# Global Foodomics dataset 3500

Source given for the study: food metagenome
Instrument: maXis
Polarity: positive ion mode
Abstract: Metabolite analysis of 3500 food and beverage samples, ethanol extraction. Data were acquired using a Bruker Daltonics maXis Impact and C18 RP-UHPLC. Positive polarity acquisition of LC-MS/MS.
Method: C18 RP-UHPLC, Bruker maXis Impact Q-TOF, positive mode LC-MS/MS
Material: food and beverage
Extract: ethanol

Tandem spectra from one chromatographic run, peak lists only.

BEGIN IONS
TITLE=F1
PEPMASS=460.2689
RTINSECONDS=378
107.0849 21
111.0486 4
119.0853 100
120.0884 11
133.0637 8
135.0796 61
136.0839 6
147.0662 7
393.6844 5
END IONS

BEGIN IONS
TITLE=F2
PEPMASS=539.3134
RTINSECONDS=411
86.0958 4
104.1076 52
105.1103 5
124.9992 3
146.9798 16
147.1167 4
164.9912 3
184.0751 10
212.0541 4
228.9797 2
240.0982 6
289.1547 2
337.2069 13
337.2751 23
338.2081 4
338.2724 6
355.2281 3
371.1796 4
439.2198 3
473.2022 12
474.1906 4
483.1767 4
483.2479 100
484.2519 22
499.2137 3
502.2628 4
502.3288 14
503.3249 4
509.7769 4
510.2683 3
539.3146 15
END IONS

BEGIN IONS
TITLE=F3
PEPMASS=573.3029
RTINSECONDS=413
109.1021 5
155.0100 12
173.0176 6
313.2708 100
314.2776 23
END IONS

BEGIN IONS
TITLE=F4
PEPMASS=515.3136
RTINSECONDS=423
86.0985 3
104.1075 67
105.1103 2
125.0007 2
146.9813 14
184.0738 12
198.9688 5
203.0471 2
210.9657 2
212.0518 4
216.9779 4
228.9796 2
239.2324 1
240.0976 3
254.9926 2
308.9456 1
313.2743 28
314.2756 4
334.9627 3
359.1841 2
364.0283 2
415.2209 3
419.2553 2
437.1961 3
449.1964 3
459.2483 100
460.2510 15
461.2526 2
467.2112 4
475.2240 2
478.2597 5
478.3306 21
479.3336 6
485.7741 8
486.2780 5
515.3126 12
END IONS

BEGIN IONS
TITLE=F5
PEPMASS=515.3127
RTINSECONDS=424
86.0966 10
95.0852 4
104.1064 37
105.1102 4
146.9817 17
184.0757 10
216.9745 4
313.2720 30
314.2790 4
353.2024 4
459.2485 100
460.2538 12
478.3331 12
485.7779 6
486.2803 5
END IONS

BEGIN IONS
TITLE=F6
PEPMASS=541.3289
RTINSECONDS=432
86.0975 8
104.1073 74
105.1080 4
124.9976 3
146.9817 16
162.9483 2
163.0161 2
180.9594 2
184.0730 9
185.0765 2
212.0517 3
216.9783 3
240.0969 6
337.2080 2
339.2185 3
339.2894 24
340.2940 4
357.2346 2
372.1889 4
441.2369 3
445.2020 2
445.2696 3
475.2116 9
476.2157 3
485.2645 100
486.2664 20
501.2302 4
504.2798 5
504.3441 20
505.3469 4
511.7924 8
512.2953 5
512.7950 2
538.8208 2
539.3203 27
541.3314 16
END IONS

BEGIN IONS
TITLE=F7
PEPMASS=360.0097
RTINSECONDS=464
88.0767 6
340.3601 17
358.3676 100
END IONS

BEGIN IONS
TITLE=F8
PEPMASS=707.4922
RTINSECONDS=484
247.2162 3
707.4907 100
END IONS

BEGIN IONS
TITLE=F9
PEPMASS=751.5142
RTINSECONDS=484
291.2356 9
751.5164 100
END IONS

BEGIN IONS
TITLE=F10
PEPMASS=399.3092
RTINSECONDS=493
175.0154 17
231.0735 5
311.2903 10
399.3083 100
END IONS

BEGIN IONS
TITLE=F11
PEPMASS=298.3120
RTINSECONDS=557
116.1035 5
256.2624 31
298.3102 100
END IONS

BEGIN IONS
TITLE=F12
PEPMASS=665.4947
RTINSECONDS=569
353.2406 6
409.2483 3
597.4305 3
622.0259 8
663.4822 4
665.4981 100
END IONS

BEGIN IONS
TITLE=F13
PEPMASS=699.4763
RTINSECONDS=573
184.0704 5
599.4997 13
600.5179 4
601.5278 6
602.5213 6
603.5413 9
699.4789 100
END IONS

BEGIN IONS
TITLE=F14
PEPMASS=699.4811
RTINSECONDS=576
131.0865 5
184.0736 3
263.2413 3
355.2990 10
367.3058 3
384.3264 100
385.2852 3
385.3301 21
401.3529 48
402.3557 16
599.5047 6
600.5067 3
601.5197 8
602.5209 3
603.5358 5
604.5418 3
665.5340 3
665.5986 39
666.5995 18
667.6126 5
697.4940 4
699.4753 34
END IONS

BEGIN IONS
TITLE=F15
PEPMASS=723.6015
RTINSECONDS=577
184.0758 6
624.4875 2
721.4655 3
723.5988 100
END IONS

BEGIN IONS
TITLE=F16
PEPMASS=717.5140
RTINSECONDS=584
95.0885 4
115.0751 3
117.0928 7
123.1177 5
157.1004 4
175.1364 5
184.0723 3
186.1265 3
239.2352 9
263.2369 8
282.2818 4
306.2792 10
313.1971 3
313.2301 4
313.2752 6
331.2066 5
389.2548 6
447.2885 6
505.3409 5
563.3755 5
575.5045 100
576.5078 50
577.5141 16
578.5131 6
599.4215 5
599.5046 4
621.4879 3
END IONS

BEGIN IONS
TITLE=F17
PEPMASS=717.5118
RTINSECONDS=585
95.0875 3
117.0907 7
175.1342 8
184.0715 3
239.2418 5
282.2801 5
306.2798 4
307.2798 3
313.1921 3
313.2662 5
331.2101 4
337.2704 5
371.2370 5
389.2575 6
447.2917 7
503.3197 4
505.3366 6
563.3807 5
575.5023 100
576.5063 39
577.5181 14
578.5121 4
599.5186 4
621.4250 3
623.4976 3
679.4741 4
END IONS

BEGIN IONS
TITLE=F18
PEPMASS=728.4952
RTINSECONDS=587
184.0723 19
337.1074 21
589.4799 4
591.4945 5
728.4962 100
END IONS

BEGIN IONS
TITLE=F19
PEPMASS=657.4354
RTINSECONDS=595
657.2662 1
657.4334 100
END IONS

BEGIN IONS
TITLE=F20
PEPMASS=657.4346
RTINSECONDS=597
657.4341 100
END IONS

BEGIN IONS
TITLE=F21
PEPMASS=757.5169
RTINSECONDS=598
175.1348 2
184.0731 56
263.2354 3
335.2654 2
337.2661 2
575.4964 4
601.5263 6
615.5046 2
617.5046 2
659.5955 4
755.4594 11
757.5174 100
END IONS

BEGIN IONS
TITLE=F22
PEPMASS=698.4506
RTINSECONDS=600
121.1001 4
135.1144 4
155.0126 3
184.0725 16
263.2373 7
337.2740 5
577.5150 3
597.4885 9
598.4896 3
599.5020 24
600.5090 11
601.5184 16
602.5190 7
603.5349 7
604.5355 3
675.4446 7
676.4487 5
696.4583 4
698.4490 100
END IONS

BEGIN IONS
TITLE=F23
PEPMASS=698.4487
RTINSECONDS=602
95.0852 4
109.1007 6
119.0845 5
120.9656 5
133.1025 4
184.0734 15
245.2254 5
263.2363 10
337.2695 7
384.3239 4
575.5012 8
597.4878 7
598.4850 7
599.5047 40
600.5023 10
601.5255 13
602.5249 10
603.5320 17
675.4352 9
675.9533 5
676.4566 6
698.4500 100
END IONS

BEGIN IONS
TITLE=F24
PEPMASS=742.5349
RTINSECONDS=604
133.1001 12
135.1195 6
184.0742 13
262.2559 35
263.2418 13
265.2563 9
281.2744 5
304.2659 7
306.2795 14
307.2809 5
308.2949 42
337.2771 9
339.2874 7
542.4929 5
550.5159 10
560.4995 8
597.4935 14
598.4927 67
599.5005 27
600.5067 11
601.5208 100
602.5217 50
603.5339 27
604.5410 6
605.5501 6
END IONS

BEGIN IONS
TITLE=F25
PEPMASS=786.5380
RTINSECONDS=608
184.0728 98
185.0760 8
186.0771 1
505.3438 1
563.3773 2
679.4652 1
783.4741 1
783.5710 3
784.5925 3
786.5413 100
END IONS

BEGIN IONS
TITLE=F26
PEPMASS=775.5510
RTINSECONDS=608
117.0916 11
157.1031 5
159.1163 3
175.1332 8
176.1389 2
184.0221 3
184.0738 100
185.0749 5
186.1289 4
195.0038 3
244.1630 3
313.2030 4
389.2516 11
445.2901 3
447.2903 16
448.2953 2
505.3279 10
506.3398 3
563.3767 9
619.4030 3
621.4191 6
622.4129 3
631.5689 5
679.4645 6
737.4950 6
738.5038 3
775.5610 8
END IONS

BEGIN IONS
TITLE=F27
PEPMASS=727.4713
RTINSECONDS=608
87.0469 2
184.0746 12
417.2502 2
627.4664 3
629.4711 3
704.4727 3
704.9736 3
725.4445 2
727.4739 100
END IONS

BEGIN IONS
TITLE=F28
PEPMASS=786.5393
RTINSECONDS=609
124.9995 3
184.0733 100
185.0773 8
186.1244 2
195.0018 1
505.3344 3
783.5709 3
784.5101 1
784.5816 2
786.5385 100
END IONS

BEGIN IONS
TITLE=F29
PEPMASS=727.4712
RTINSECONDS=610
184.0721 20
589.5182 4
627.4543 3
704.4724 7
725.4454 3
727.4735 100
END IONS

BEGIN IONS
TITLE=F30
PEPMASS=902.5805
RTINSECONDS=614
109.1006 1
137.1336 2
147.1171 1
152.0712 2
175.1462 2
184.0732 4
188.0908 8
206.1023 4
220.0363 8
245.2299 3
250.0503 2
263.2402 4
264.2424 1
268.0591 3
286.0681 3
304.0764 4
305.0750 2
305.9848 1
319.2594 2
337.2748 2
556.2963 1
599.5023 100
600.5079 44
601.5106 10
602.5176 2
818.5277 6
819.5361 3
848.5430 1
866.5753 3
867.5570 2
884.5748 3
885.5652 2
902.5737 7
END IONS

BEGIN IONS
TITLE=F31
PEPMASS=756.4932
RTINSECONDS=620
109.0987 2
184.0721 25
308.2971 4
417.2510 3
533.3331 2
599.5036 2
601.5274 2
659.5988 3
660.6037 2
733.4883 2
734.0000 4
756.4935 100
END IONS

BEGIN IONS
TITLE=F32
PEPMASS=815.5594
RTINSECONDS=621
157.1219 1
184.0730 17
389.2472 1
447.2924 2
563.3766 1
629.5499 1
634.5867 1
673.6154 3
675.6252 1
679.4662 1
737.5042 1
795.5509 1
813.5135 8
815.5583 100
END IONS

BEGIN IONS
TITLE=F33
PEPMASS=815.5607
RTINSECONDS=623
117.0928 2
184.0729 19
447.2900 2
563.3684 2
621.4263 4
629.5564 2
634.5696 2
647.4808 2
649.4834 2
673.6181 5
674.6385 2
679.4630 2
813.5142 4
815.5610 100
END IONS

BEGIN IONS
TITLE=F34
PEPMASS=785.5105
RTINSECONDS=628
87.0446 2
125.0001 2
157.1254 2
184.0732 63
185.0777 5
341.1919 2
591.3698 3
649.4156 2
707.4464 2
762.5246 2
763.5068 3
783.5776 2
785.5132 100
END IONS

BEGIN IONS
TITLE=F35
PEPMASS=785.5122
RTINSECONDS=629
124.9991 2
184.0737 64
185.0772 3
359.2131 2
417.2462 2
429.3741 2
475.2942 5
547.4625 2
591.3660 2
649.4167 2
762.5101 5
785.5160 100
END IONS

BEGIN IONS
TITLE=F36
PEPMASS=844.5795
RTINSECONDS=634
117.0912 2
177.0557 2
184.0729 80
185.0750 4
186.0806 2
186.1219 1
263.2360 2
293.2028 1
306.2806 2
389.2517 2
447.2958 2
505.3348 2
563.3726 1
677.4384 1
701.6465 18
702.6495 7
703.6542 3
737.5046 2
842.6638 12
844.5794 100
END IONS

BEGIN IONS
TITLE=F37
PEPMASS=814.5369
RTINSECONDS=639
184.0738 10
200.1195 3
337.2720 2
338.2799 2
417.2531 2
475.2889 3
533.3232 3
535.2864 13
536.2928 2
555.2637 2
591.3688 3
639.4957 2
640.5034 2
649.4212 2
672.5952 2
765.4956 2
766.4896 2
811.4922 2
811.5270 3
812.5336 2
814.5335 100
END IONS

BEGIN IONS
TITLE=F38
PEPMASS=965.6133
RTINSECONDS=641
163.0620 1
339.2919 3
683.3627 2
685.3828 2
686.3788 2
965.6165 100
END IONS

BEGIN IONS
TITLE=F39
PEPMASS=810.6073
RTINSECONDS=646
810.4995 3
810.6040 100
END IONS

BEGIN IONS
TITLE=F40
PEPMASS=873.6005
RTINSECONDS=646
184.0741 7
185.0733 2
186.1219 2
215.1488 2
389.2530 1
447.2970 2
505.3254 2
563.3765 2
564.3939 1
575.5035 5
621.4181 1
737.5081 1
785.5235 1
853.5933 2
873.6021 100
END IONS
